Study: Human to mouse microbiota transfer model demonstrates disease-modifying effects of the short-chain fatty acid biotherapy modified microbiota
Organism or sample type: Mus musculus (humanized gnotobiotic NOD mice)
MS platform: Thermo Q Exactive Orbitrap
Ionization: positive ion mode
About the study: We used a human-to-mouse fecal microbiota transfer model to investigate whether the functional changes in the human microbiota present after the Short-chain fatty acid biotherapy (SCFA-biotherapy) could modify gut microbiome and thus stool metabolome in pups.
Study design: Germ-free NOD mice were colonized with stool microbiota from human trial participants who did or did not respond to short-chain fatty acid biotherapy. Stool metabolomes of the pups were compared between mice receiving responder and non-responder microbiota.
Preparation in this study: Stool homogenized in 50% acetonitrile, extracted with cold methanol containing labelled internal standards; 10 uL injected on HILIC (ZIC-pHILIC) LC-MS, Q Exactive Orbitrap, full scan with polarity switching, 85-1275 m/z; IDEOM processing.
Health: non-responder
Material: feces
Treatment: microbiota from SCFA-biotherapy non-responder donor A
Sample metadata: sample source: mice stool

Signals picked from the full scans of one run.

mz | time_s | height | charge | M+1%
389.1712 | 297 | 2.1e6 | - | -
257.1500 | 297 | 2.0e6 | - | -
479.2139 | 297 | 2.0e6 | - | -
408.2117 | 297 | 1.8e6 | - | -
320.1625 | 297 | 1.6e6 | - | -
452.2396 | 297 | 1.5e6 | - | -
420.1666 | 297 | 1.4e6 | - | -
431.2144 | 297 | 1.4e6 | - | -
380.2647 | 297 | 1.4e6 | - | -
359.1818 | 297 | 1.3e6 | - | -
213.1239 | 297 | 1.3e6 | - | -
355.1868 | 298 | 4.9e6 | 1 | 18
222.1129 | 298 | 2.2e6 | - | -
432.1656 | 298 | 2.0e6 | - | -
460.2552 | 298 | 1.8e6 | - | -
409.1648 | 298 | 1.1e6 | - | -
232.0974 | 299 | 2.4e6 | - | -
296.1619 | 299 | 1.9e6 | - | -
325.1396 | 299 | 1.3e6 | - | -
404.1724 | 299 | 1.2e6 | - | -
375.1560 | 299 | 1.1e6 | - | -
314.1733 | 299 | 1.1e6 | - | -
450.1758 | 300 | 2.8e6 | - | -
256.1759 | 300 | 2.1e6 | - | -
269.1503 | 300 | 2.1e6 | - | -
298.1481 | 300 | 1.6e6 | - | -
333.1450 | 300 | 1.4e6 | - | -
253.1434 | 300 | 1.3e6 | - | -
318.2030 | 300 | 1.2e6 | - | -
239.1497 | 301 | 2.7e6 | - | -
442.3168 | 301 | 2.1e6 | - | -
293.1500 | 301 | 1.3e6 | - | -
507.2831 | 301 | 1.2e6 | - | -
374.3265 | 301 | 1.2e6 | - | -
317.1727 | 301 | 1.1e6 | - | -
249.1262 | 302 | 2.1e6 | - | -
240.0691 | 302 | 1.6e6 | - | -
395.3006 | 302 | 1.4e6 | - | -
287.1616 | 302 | 1.1e6 | - | -
348.1448 | 303 | 1.7e6 | - | -
347.1604 | 303 | 1.4e6 | - | -
410.1818 | 303 | 1.0e6 | - | -
188.1286 | 305 | 2.5e6 | - | -
237.1237 | 305 | 2.0e6 | - | -
273.1238 | 305 | 1.4e6 | - | -
423.1784 | 305 | 1.4e6 | - | -
392.1715 | 305 | 1.2e6 | - | -
436.1606 | 305 | 1.2e6 | - | -
437.1939 | 305 | 1.2e6 | - | -
363.2379 | 305 | 1.2e6 | - | -
338.3423 | 305 | 1.0e6 | - | -
506.2800 | 306 | 2.9e6 | - | -
297.1813 | 306 | 2.6e6 | - | -
353.1711 | 306 | 2.5e6 | - | -
323.1604 | 306 | 2.2e6 | - | -
338.1602 | 306 | 1.9e6 | - | -
363.1551 | 306 | 1.8e6 | - | -
309.1577 | 306 | 1.7e6 | - | -
367.1874 | 306 | 1.5e6 | - | -
397.2085 | 306 | 1.3e6 | - | -
217.1549 | 307 | 3.8e6 | - | -
435.2241 | 307 | 2.0e6 | - | -
209.1541 | 307 | 1.1e6 | - | -
298.1769 | 307 | 1.1e6 | - | -
394.1974 | 308 | 1.2e6 | - | -
270.1795 | 308 | 1.1e6 | - | -
308.1486 | 309 | 1.9e6 | - | -
352.1754 | 309 | 1.5e6 | - | -
451.1790 | 309 | 1.3e6 | - | -
232.1547 | 309 | 1.2e6 | - | -
293.1141 | 309 | 1.1e6 | - | -
239.1392 | 310 | 3.9e6 | - | -
350.1548 | 310 | 3.2e6 | - | -
518.2621 | 310 | 1.6e6 | - | -
624.4473 | 310 | 1.0e6 | - | -
329.1145 | 310 | 1.0e6 | - | -
482.3302 | 311 | 2.7e6 | - | -
243.1340 | 311 | 2.2e6 | - | -
304.2123 | 311 | 1.4e6 | - | -
658.1995 | 311 | 1.0e6 | - | -
373.1419 | 311 | 1.0e6 | - | -
278.1967 | 312 | 1.7e6 | - | -
295.1657 | 313 | 3.5e6 | - | -
210.1130 | 313 | 3.0e6 | - | -
377.1703 | 313 | 2.9e6 | 1 | 31
229.1550 | 313 | 2.9e6 | - | -
377.1925 | 313 | 2.5e6 | - | -
385.2139 | 313 | 1.9e6 | - | -
312.1588 | 313 | 1.3e6 | - | -
374.1420 | 313 | 1.1e6 | - | -
269.1750 | 314 | 4.0e6 | - | -
367.1508 | 314 | 1.7e6 | - | -
274.1768 | 314 | 1.2e6 | - | -
276.1810 | 314 | 1.1e6 | - | -
327.1550 | 314 | 2.5e6 | 1 | 28
332.1132 | 314 | 1.7e6 | - | -
459.3824 | 314 | 1.7e6 | - | -
158.1542 | 314 | 1.2e6 | - | -
483.3337 | 314 | 1.1e6 | - | -
300.2902 | 314 | 1.1e6 | - | -
412.1605 | 314 | 1.0e6 | - | -
335.1603 | 315 | 2.3e6 | - | -
307.1293 | 315 | 1.4e6 | - | -
265.0974 | 315 | 1.0e6 | - | -
311.1602 | 316 | 3.2e6 | - | -
283.1288 | 316 | 1.9e6 | - | -
361.1404 | 316 | 1.7e6 | - | -
441.2031 | 316 | 1.3e6 | - | -
390.1551 | 316 | 1.2e6 | - | -
458.3716 | 317 | 2.0e6 | - | -
381.1176 | 317 | 1.7e6 | - | -
284.1486 | 317 | 1.5e6 | - | -
392.1339 | 317 | 1.2e6 | - | -
318.1341 | 317 | 1.1e6 | - | -
306.1335 | 318 | 2.8e6 | - | -
448.2198 | 318 | 1.1e6 | - | -
309.0860 | 319 | 2.7e6 | - | -
224.1284 | 319 | 1.3e6 | - | -
133.1013 | 319 | 1.2e6 | - | -
323.1342 | 319 | 1.1e6 | - | -
324.1584 | 320 | 2.4e6 | - | -
455.3525 | 320 | 2.3e6 | 1 | 37
422.1823 | 320 | 1.4e6 | - | -
639.3246 | 320 | 1.3e6 | - | -
392.2167 | 320 | 1.2e6 | - | -
424.3067 | 320 | 1.2e6 | - | -
339.1927 | 320 | 1.1e6 | - | -
343.1869 | 320 | 1.1e6 | - | -
357.1449 | 320 | 1.0e6 | - | -
439.3573 | 322 | 2.3e6 | 1 | 37
223.1696 | 322 | 1.9e6 | - | -
171.0655 | 322 | 1.2e6 | - | -
305.1497 | 322 | 1.1e6 | - | -
287.1612 | 322 | 1.0e6 | - | -
325.1549 | 323 | 1.6e6 | - | -
471.3478 | 323 | 1.5e6 | - | -
253.1801 | 324 | 5.0e6 | - | -
362.1235 | 324 | 2.9e6 | - | -
376.1391 | 324 | 1.6e6 | - | -
364.1875 | 324 | 1.3e6 | - | -
274.1074 | 324 | 1.2e6 | - | -
411.2379 | 324 | 1.0e6 | - | -
378.1549 | 324 | 1.7e6 | - | -
285.1452 | 324 | 1.2e6 | - | -
417.1666 | 324 | 1.1e6 | - | -
409.1644 | 324 | 1.1e6 | - | -
442.2448 | 324 | 1.1e6 | - | -
442.3767 | 325 | 3.8e6 | - | -
541.2666 | 325 | 1.8e6 | - | -
369.1672 | 325 | 1.6e6 | - | -
304.1879 | 325 | 1.1e6 | - | -
460.2901 | 325 | 1.1e6 | - | -
240.1235 | 326 | 4.0e6 | - | -
184.0609 | 326 | 3.2e6 | - | -
324.1078 | 326 | 1.3e6 | - | -
232.1741 | 326 | 1.2e6 | - | -
302.2081 | 326 | 1.2e6 | - | -
336.1080 | 326 | 1.2e6 | - | -
291.1337 | 326 | 1.2e6 | - | -
310.0913 | 326 | 1.1e6 | - | -
418.1501 | 326 | 1.1e6 | - | -
334.1784 | 326 | 1.1e6 | - | -
350.1226 | 327 | 2.8e6 | - | -
498.3253 | 327 | 1.9e6 | - | -
338.1737 | 327 | 1.7e6 | - | -
549.2932 | 327 | 1.7e6 | - | -
292.2126 | 327 | 1.4e6 | - | -
435.1808 | 327 | 1.2e6 | - | -
313.1398 | 327 | 1.1e6 | - | -
452.1909 | 327 | 1.0e6 | - | -
338.1217 | 328 | 3.7e6 | - | -
208.0972 | 328 | 1.8e6 | - | -
393.1680 | 328 | 1.1e6 | - | -
335.1253 | 328 | 1.1e6 | - | -
386.2179 | 328 | 1.0e6 | - | -
334.1280 | 329 | 2.1e6 | - | -
298.1469 | 329 | 1.8e6 | - | -
345.1451 | 329 | 1.4e6 | - | -
255.1593 | 329 | 1.4e6 | - | -
301.1767 | 329 | 1.4e6 | - | -
556.2987 | 330 | 2.8e6 | - | -
246.1703 | 330 | 2.7e6 | - | -
406.1497 | 330 | 1.3e6 | - | -
210.0765 | 331 | 2.0e6 | - | -
319.1279 | 331 | 1.8e6 | - | -
144.1022 | 331 | 1.8e6 | - | -
242.1138 | 331 | 1.8e6 | - | -
266.1388 | 331 | 1.6e6 | - | -
261.1450 | 331 | 1.1e6 | - | -
333.1439 | 331 | 1.1e6 | - | -
404.1334 | 331 | 1.0e6 | - | -
278.1385 | 331 | 1.0e6 | - | -
273.1236 | 331 | 1.0e6 | - | -
321.1442 | 332 | 2.0e6 | - | -
410.1817 | 332 | 1.0e6 | - | -
364.1383 | 333 | 3.2e6 | - | -
235.1696 | 333 | 3.0e6 | - | -
271.1905 | 333 | 1.8e6 | - | -
346.1284 | 333 | 1.5e6 | - | -
293.1135 | 333 | 1.4e6 | - | -
